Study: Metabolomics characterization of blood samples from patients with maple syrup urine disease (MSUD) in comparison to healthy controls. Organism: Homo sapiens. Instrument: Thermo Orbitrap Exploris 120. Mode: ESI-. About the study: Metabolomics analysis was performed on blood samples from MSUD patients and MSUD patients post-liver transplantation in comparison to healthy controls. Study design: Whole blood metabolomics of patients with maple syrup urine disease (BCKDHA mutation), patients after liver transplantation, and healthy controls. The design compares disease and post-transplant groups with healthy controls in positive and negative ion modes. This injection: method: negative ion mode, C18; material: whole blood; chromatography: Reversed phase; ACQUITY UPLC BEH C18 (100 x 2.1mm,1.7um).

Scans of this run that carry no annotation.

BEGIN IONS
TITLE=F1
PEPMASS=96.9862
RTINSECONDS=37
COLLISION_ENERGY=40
78.9580 100
END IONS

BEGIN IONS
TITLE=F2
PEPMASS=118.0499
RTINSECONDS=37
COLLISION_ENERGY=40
61.9872 80
72.0076 53
74.0237 100
100.9247 60
118.0506 35
END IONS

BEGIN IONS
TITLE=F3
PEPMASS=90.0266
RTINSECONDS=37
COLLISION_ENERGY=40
72.0161 2
88.0111 2
90.0267 100
END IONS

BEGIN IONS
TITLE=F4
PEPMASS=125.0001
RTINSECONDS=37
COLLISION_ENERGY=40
56.9767 26
89.0230 100
114.1610 23
END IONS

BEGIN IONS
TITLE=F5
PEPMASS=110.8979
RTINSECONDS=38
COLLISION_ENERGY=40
78.9579 100
110.8982 55
END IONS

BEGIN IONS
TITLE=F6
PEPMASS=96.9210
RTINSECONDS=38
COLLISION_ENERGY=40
78.9580 100
END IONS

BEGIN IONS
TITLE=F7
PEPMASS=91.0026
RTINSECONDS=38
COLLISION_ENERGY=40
58.8248 93
65.7855 100
END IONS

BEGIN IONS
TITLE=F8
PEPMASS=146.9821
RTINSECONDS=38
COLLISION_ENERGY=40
89.0233 100
90.0266 5
144.9534 6
END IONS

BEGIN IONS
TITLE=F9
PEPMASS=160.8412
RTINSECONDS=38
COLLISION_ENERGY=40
74.0234 1
89.0234 8
104.0343 2
131.0445 1
160.8413 100
END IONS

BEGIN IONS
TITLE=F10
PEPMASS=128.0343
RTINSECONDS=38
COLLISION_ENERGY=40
82.0295 3
88.0395 14
128.0343 100
END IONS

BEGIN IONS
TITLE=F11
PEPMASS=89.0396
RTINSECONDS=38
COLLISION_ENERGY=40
71.0127 100
87.0077 86
END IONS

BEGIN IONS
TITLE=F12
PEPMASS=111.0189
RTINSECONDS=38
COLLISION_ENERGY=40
78.9580 30
111.0191 100
END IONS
